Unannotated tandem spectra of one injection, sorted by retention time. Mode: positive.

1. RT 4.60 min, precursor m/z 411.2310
vs (above 50% of base peak): 338.205,411.234 | s (15-50%): 107.968,117.055,137.096,175.108,177.090,215.108,241.135,265.138,275.162,279.125,313.214,357.749,359.261,367.199,371.092,382.157,391.264,393.109,400.220,401.758

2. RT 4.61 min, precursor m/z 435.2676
vs (above 50% of base peak): 435.271 | s (15-50%): 433.263 | m (4-15%): 99.045,134.100,135.118,168.110,183.103,191.112,196.096,203.177,205.139,208.077,210.088,293.098,295.151,315.211,351.147,374.108,405.120,416.288,417.328,433.745

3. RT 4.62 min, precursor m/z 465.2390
vs (above 50% of base peak): 465.243 | s (15-50%): 83.044,122.978,123.042,146.039,189.166,195.097,233.076,249.110,275.202,305.096,305.138,305.200,329.192,366.719,377.101,424.162,441.882,446.261,455.206,463.256,463.303

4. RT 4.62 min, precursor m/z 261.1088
vs (above 50% of base peak): 106.086,135.113,143.043,165.089,166.081,166.201,177.091,183.028,189.078,197.104,199.064,199.170,200.169,220.170,227.090,256.093 | s (15-50%): 151.094,202.091,215.126,226.077,233.061,245.167

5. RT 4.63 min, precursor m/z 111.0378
vs (above 50% of base peak): 79.019,82.021,88.021,97.010,97.027,100.019,108.008 | s (15-50%): 79.959,87.002,87.060,91.005,96.941,98.010,99.009,101.006,102.010,104.954,108.911 | m (4-15%): 99.942,108.995

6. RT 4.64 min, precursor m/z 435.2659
vs (above 50% of base peak): 435.271 | s (15-50%): 433.250 | m (4-15%): 98.984,103.076,151.114,155.106,171.107,171.133,229.131,240.107,281.157,291.176,293.142,302.190,320.204,336.184,339.172,357.250,377.246,426.206,432.772,433.284

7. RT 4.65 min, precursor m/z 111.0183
vs (above 50% of base peak): 87.002,89.000,91.009,96.009,97.010,97.028,99.012,100.013,102.032,104.848 | s (15-50%): 79.016,88.021,99.861,106.101,108.941,109.084 | m (4-15%): 90.918

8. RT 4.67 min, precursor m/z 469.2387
vs (above 50% of base peak): 469.241 | s (15-50%): 99.043,99.079,117.057,121.044,121.061,125.096,178.077,232.104,249.143,276.120,307.150,324.156,375.217,411.038,442.275,466.274,467.219,467.262,467.349 | m (4-15%): 91.054,253.101

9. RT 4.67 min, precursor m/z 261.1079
vs (above 50% of base peak): 93.069,137.920,169.053,206.020,219.008,225.093,227.044,229.109,231.041,240.116,243.108,243.136,245.064,248.104,252.114 | s (15-50%): 163.116,202.981,203.100,208.114,233.106,244.198,259.249

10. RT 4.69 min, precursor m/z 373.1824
vs (above 50% of base peak): 173.081,373.185 | s (15-50%): 86.071,123.082,135.111,149.131,155.067,174.085,175.076,221.080,225.001,240.233,241.232,242.234,259.102,279.242,292.121,336.246,354.235,354.261,355.224,362.258

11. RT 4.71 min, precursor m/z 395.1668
vs (above 50% of base peak): 395.169 | s (15-50%): 393.261 | m (4-15%): 116.066,121.039,133.106,161.107,167.111,171.120,177.091,180.110,245.061,261.053,317.213,334.267,343.183,343.301,357.232,365.271,373.196,379.250,380.171,380.222

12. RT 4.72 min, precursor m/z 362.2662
vs (above 50% of base peak): 240.231,307.272,362.268 | s (15-50%): 126.052,241.236,262.212 | m (4-15%): 85.101,95.088,111.078,133.101,136.073,169.048,193.117,195.036,195.105,196.119,219.158,308.187,309.254,321.300,337.246,351.219

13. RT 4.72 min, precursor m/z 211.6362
vs (above 50% of base peak): 200.128,209.135 | s (15-50%): 143.996,187.141,189.095,191.121,193.126,201.143 | m (4-15%): 107.083,116.986,125.989,135.109,145.069,147.112,179.035,183.090,189.073,191.018,191.227,192.126,200.209,210.134

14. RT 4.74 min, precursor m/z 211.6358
vs (above 50% of base peak): 133.100,193.121,200.129,209.135 | s (15-50%): 93.071,99.043,105.029,117.998,125.988,135.079,139.075,141.056,147.115,152.119,161.021,175.139,183.130,191.122,192.128,200.209,201.150,201.769

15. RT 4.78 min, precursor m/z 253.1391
vs (above 50% of base peak): 253.139 | s (15-50%): 95.084,122.099,135.116,141.058,149.095,157.038,195.133,209.109,230.972,233.109,234.098,235.171,247.262 | m (4-15%): 175.058,185.134,191.016,193.109,208.976,213.085,219.150,226.041

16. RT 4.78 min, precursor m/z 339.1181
vs (above 50% of base peak): 166.977,337.218,339.120 | s (15-50%): 93.073,110.065,147.054,151.080,164.119,167.000,217.120,232.111,243.052,273.103,277.177,285.146,297.154,302.221,321.161,331.682,337.107,337.127,337.187

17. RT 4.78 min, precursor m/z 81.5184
vs (above 50% of base peak): 79.017

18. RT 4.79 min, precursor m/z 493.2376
vs (above 50% of base peak): 249.108,491.299,493.245 | s (15-50%): 116.073,124.078,126.101,148.100,173.130,181.046,195.097,207.082,253.149,260.160,263.128,268.120,320.156,329.178,372.159,395.203,476.750,477.318,491.246

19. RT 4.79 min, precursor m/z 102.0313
vs (above 50% of base peak): 79.017,88.022 | s (15-50%): 82.019,84.958,87.963,89.023,97.032,100.032 | m (4-15%): 82.993,87.998,88.125,96.034,96.071,98.901,100.128

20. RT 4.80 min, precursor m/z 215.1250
vs (above 50% of base peak): 105.054 | s (15-50%): 183.033 | m (4-15%): 106.055,123.060,133.101,135.116,147.003,151.021,151.940,155.108,161.094,170.090,171.034,187.034,195.016,197.151,198.074,198.153,200.234,203.095,215.126

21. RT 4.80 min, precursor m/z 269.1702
vs (above 50% of base peak): 157.100,162.104,191.181,217.121,223.129,269.173 | s (15-50%): 80.946,107.084,135.120,149.129,166.052,167.084,195.133,203.855,217.192,229.131,229.200,233.137,237.098,243.130,260.205,267.114

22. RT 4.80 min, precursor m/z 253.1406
vs (above 50% of base peak): 253.140 | s (15-50%): 95.084,109.067,125.093,135.116,164.048,167.108,169.126,181.059,182.065,188.086,191.059,208.120,209.129,210.943,213.111,213.154,226.991,229.079,235.137,236.167,236.198

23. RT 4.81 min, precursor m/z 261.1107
vs (above 50% of base peak): 176.068,220.102,261.111 | s (15-50%): 111.078,128.033,137.057,161.140,189.007,200.133,201.038,211.924,213.099,230.071,231.135,240.101,241.104,244.071,245.070,248.105,257.202 | m (4-15%): 202.075,220.037

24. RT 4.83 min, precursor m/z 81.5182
vs (above 50% of base peak): 79.017 | s (15-50%): 76.239

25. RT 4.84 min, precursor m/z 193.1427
vs (above 50% of base peak): 82.001,82.063,82.917,83.074,84.078,135.042,146.979,150.083,170.071,173.091 | s (15-50%): 110.099,111.112,124.104,133.959,138.125,157.140,171.114,188.988 | m (4-15%): 134.008

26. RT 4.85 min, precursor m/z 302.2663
vs (above 50% of base peak): 266.245,267.248 | s (15-50%): 92.908,93.071,98.095,137.059,166.011,170.192,181.089,199.180,200.125,226.080,236.238,237.241,246.156,248.232,265.231,270.122,272.150,284.265,285.260,302.265

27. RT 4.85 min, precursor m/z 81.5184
vs (above 50% of base peak): 79.014,79.519

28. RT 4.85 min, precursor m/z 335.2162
vs (above 50% of base peak): 335.218 | s (15-50%): 315.155,317.200 | m (4-15%): 124.049,147.116,161.132,188.912,207.122,209.083,219.179,221.096,243.142,273.146,277.124,287.203,301.219,306.171,315.211,317.175,326.149,327.692,333.165

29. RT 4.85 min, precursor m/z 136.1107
vs (above 50% of base peak): 136.113 | s (15-50%): 121.087

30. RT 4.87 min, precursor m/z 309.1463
vs (above 50% of base peak): 309.150 | s (15-50%): 76.038,133.061,138.058,161.057,162.064,192.098,234.068,235.073,236.077,249.127,256.101,267.100,273.189,278.132,289.153,294.127,295.095 | m (4-15%): 157.103,185.091,251.158,270.878

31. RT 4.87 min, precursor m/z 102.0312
vs (above 50% of base peak): 79.017,88.023 | s (15-50%): 82.021,91.025,97.028,98.030 | m (4-15%): 82.876,86.062,88.062,88.912,100.032

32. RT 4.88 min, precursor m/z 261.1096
vs (above 50% of base peak): 113.095,132.105,143.053,185.066,216.091,220.055,221.081,232.114,236.893,237.969,240.753,253.092 | m (4-15%): 192.079

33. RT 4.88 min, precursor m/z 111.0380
vs (above 50% of base peak): 78.909,79.017,88.021,91.024,97.028,99.012,100.012,100.032 | s (15-50%): 92.116,93.939,103.056,108.980,111.041

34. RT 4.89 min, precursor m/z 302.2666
vs (above 50% of base peak): 266.249,302.268 | s (15-50%): 93.073,110.099,121.066,125.097,178.001,194.090,204.120,217.060,223.101,226.092,236.242,264.227,265.189,267.253,274.147,282.166,284.172,284.257,298.207,300.173

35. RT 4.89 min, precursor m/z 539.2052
vs (above 50% of base peak): 539.209 | s (15-50%): 537.316 | m (4-15%): 116.039,202.072,225.112,229.915,291.061,301.157,361.229,379.215,396.087,456.247,480.495,497.739,498.538,510.735,520.328,536.257,536.324,537.247,537.283,537.397

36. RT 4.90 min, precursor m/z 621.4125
vs (above 50% of base peak): 621.419 | m (4-15%): 147.073,177.107,227.130,257.085,289.288,369.189,377.264,401.233,406.259,416.187,488.195,561.338,567.337,586.756,602.358,603.359,616.913,618.307,618.822,619.322,619.372

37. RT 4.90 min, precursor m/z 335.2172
vs (above 50% of base peak): 127.035,145.050,335.221 | s (15-50%): 97.031,109.028,126.124,179.129,181.089,190.032,191.991,203.038,228.096,259.173,271.196,278.242,290.216,304.165,308.223,311.129,312.141,313.123,314.696

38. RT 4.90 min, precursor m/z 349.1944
vs (above 50% of base peak): 85.031,107.083,121.061,127.111,128.076,137.057,145.050,166.081,193.101,203.058,213.108,235.129,253.209,297.229,311.124,313.215,315.682,330.292,331.168,331.224,347.180,347.265

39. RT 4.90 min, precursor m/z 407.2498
vs (above 50% of base peak): 407.249 | s (15-50%): 99.117,137.134,153.095,169.043,184.131,212.095,233.192,235.104,241.105,247.100,247.147,255.091,266.149,311.119,346.146,363.222,389.242,391.167,397.272,405.222,405.256

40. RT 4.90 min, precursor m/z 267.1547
vs (above 50% of base peak): 267.155 | s (15-50%): 152.119,153.085,168.116,184.082,205.105,220.162,222.908,229.137,233.189,248.061,249.144,249.181,251.127,259.144,265.212 | m (4-15%): 147.179,205.199,223.136,264.800 | w (below 4%): 250.147

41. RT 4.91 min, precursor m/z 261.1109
vs (above 50% of base peak): 261.114 | s (15-50%): 89.105,123.115,131.091,168.031,208.080,209.152,219.088,220.936,222.085,245.192,251.149,254.087

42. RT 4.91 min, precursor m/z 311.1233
vs (above 50% of base peak): 311.126 | s (15-50%): 142.936 | m (4-15%): 83.050,123.078,135.107,137.056,143.008,147.075,152.062,157.098,161.097,162.068,169.157,173.123,183.170,205.113,208.088,223.100,232.964,238.064,247.973,309.153

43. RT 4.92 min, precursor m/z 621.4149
vs (above 50% of base peak): 621.419 | s (15-50%): 353.136 | m (4-15%): 97.064,121.072,176.119,181.968,199.070,199.975,203.975,251.161,263.081,305.172,311.121,313.126,335.189,354.137,396.185,413.228,431.251,443.072,619.296,619.390

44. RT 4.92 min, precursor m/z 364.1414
vs (above 50% of base peak): 136.919,341.132 | s (15-50%): 99.079,138.915,149.098,152.188,155.997,159.990,162.997,199.112,212.156,223.086,223.132,228.138,259.095,323.120,340.162,345.202,346.143,346.209,347.200,359.138

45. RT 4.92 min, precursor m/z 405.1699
vs (above 50% of base peak): 89.056,240.117,323.118,341.128,403.140 | s (15-50%): 99.079,113.961,139.050,172.944,173.128,173.151,187.135,192.877,195.139,207.075,215.088,221.134,272.068,349.200,357.109,382.152,387.197

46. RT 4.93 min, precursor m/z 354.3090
vs (above 50% of base peak): 254.248,311.125 | s (15-50%): 85.103,103.072,105.031,121.097,137.094,142.941,153.089,171.122,181.046,183.140,205.150,257.158,293.255,295.231,317.220,319.220,320.267,329.137,337.287,354.312

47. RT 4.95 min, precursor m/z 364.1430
vs (above 50% of base peak): 136.923,341.127,359.144 | s (15-50%): 138.920,154.938,159.082,168.097,172.955,208.125,209.091,267.166,275.172,319.312,320.252,322.163,323.120,323.180,333.136,339.164,346.134,346.204,364.148

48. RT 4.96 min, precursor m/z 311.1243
vs (above 50% of base peak): 311.126 | s (15-50%): 142.940,143.106,209.116,309.140 | m (4-15%): 93.069,99.045,119.087,133.099,149.133,163.149,164.111,174.137,189.111,197.134,219.179,237.171,256.099,291.220,293.210,295.194,300.131

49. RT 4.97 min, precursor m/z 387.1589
vs (above 50% of base peak): 163.003,341.131,345.166 | s (15-50%): 105.064,111.072,164.997,191.161,219.132,272.827,299.177,306.115,323.117,348.181,359.138 | m (4-15%): 96.088,115.086,125.097,221.157,227.125,305.137,345.221,347.182

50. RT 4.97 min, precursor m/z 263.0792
vs (above 50% of base peak): 263.079 | m (4-15%): 109.100,115.073,135.081,145.122,151.116,159.119,165.074,168.097,170.082,180.078,203.094,206.086,207.087,208.076,234.076,235.087,236.089,249.061,260.134,260.992,261.134

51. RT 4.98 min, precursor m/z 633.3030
vs (above 50% of base peak): 367.152 | s (15-50%): 368.154,369.150 | m (4-15%): 96.088,102.068,157.090,166.971,168.971,213.131,228.137,245.149,285.287,293.169,294.179,303.152,309.170,480.280,539.809,563.309,572.324,631.344,633.302

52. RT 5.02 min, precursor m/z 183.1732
vs (above 50% of base peak): 81.070,95.085,109.101,156.141,183.171 | s (15-50%): 83.084,85.104,97.064,97.104,99.114,110.101,123.113,125.122,137.054,143.964,165.161,170.059

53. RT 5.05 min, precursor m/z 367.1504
vs (above 50% of base peak): 367.152 | s (15-50%): 166.974 | m (4-15%): 125.091,168.968,183.177,184.181,245.151,284.813 | w (below 4%): 85.103,93.071,122.018,128.114,145.100,149.132,164.119,167.977,174.106,177.131,185.185,242.928,328.193,365.185

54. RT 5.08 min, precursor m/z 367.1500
vs (above 50% of base peak): 367.152 | s (15-50%): 166.975 | m (4-15%): 183.173,184.177,245.150,266.133 | w (below 4%): 95.086,101.058,155.106,206.121,237.224,239.174,249.115,265.195,295.132,306.290,323.144,329.214,334.228,351.213,365.139,365.200

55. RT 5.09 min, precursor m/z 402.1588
vs (above 50% of base peak): 257.141,345.166,379.144 | s (15-50%): 160.956,163.002,178.969,196.977,214.987,239.133,240.139,258.142,275.154,361.139,380.149,381.142,397.158,398.155 | m (4-15%): 161.135,232.126,233.192,329.150,379.187

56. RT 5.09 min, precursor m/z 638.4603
vs (above 50% of base peak): 280.264,316.284 | s (15-50%): 87.047,103.068,161.023,250.251,278.245,317.203,317.293,369.147,493.326,636.324 | m (4-15%): 102.067,145.096,155.109,185.779,295.238,298.270,381.151,434.247,445.324,534.188

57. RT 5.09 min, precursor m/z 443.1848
vs (above 50% of base peak): 379.146 | s (15-50%): 160.955,178.968,239.133,257.141,275.152,361.136,380.149,397.157 | m (4-15%): 196.977,198.976,214.988,240.137,258.143,277.164,338.309,340.323,362.134,381.142,398.160,420.159,441.239

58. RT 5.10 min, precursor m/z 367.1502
vs (above 50% of base peak): 367.154 | s (15-50%): 166.976 | m (4-15%): 183.170,184.174,245.145 | w (below 4%): 101.064,105.044,109.099,111.078,119.081,127.102,153.099,169.087,182.135,225.124,233.149,268.159,277.174,287.237,330.765,349.230,365.188

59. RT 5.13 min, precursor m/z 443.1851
vs (above 50% of base peak): 379.147 | s (15-50%): 160.958,239.130,257.141,275.152,361.136,380.150,397.156 | m (4-15%): 162.952,178.969,196.977,241.142,258.146,338.308,340.318,355.112,362.137,379.189,381.148,402.165,420.166,441.220

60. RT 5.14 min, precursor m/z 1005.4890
vs (above 50% of base peak): 361.133,379.143,501.148,683.317 | s (15-50%): 300.972,318.983,336.995,367.152,502.155,519.159,684.321,685.316,705.306 | m (4-15%): 178.969,319.984,320.978,338.980,362.135,380.147,397.155,503.145,953.332

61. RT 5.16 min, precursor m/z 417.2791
vs (above 50% of base peak): 417.282 | m (4-15%): 113.097,133.106,149.059,151.112,160.960,183.103,201.154,239.133,255.141,273.170,289.013,290.124,340.709,342.707,361.135,379.144,380.160,391.139,397.157,397.204,399.241

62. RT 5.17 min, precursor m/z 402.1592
vs (above 50% of base peak): 379.146 | s (15-50%): 160.955,163.002,178.967,196.979,239.132,257.140,275.150,345.170,361.132,397.156,398.159 | m (4-15%): 201.111,214.988,228.069,241.165,293.162,370.144,371.146,380.150,382.177,402.160

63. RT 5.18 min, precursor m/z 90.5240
vs (above 50% of base peak): 79.517,88.021,88.522,90.526 | s (15-50%): 79.015

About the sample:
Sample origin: Homo sapiens
Instrument: maXis
Extract: ethanol-water (1:1)
Method: maXis Impact, ESI positive
Time: 4 months after first collection (Time2)
Material: hand skin swab
Title: Trace detection 10 volunteers 4 months later Time2
Repository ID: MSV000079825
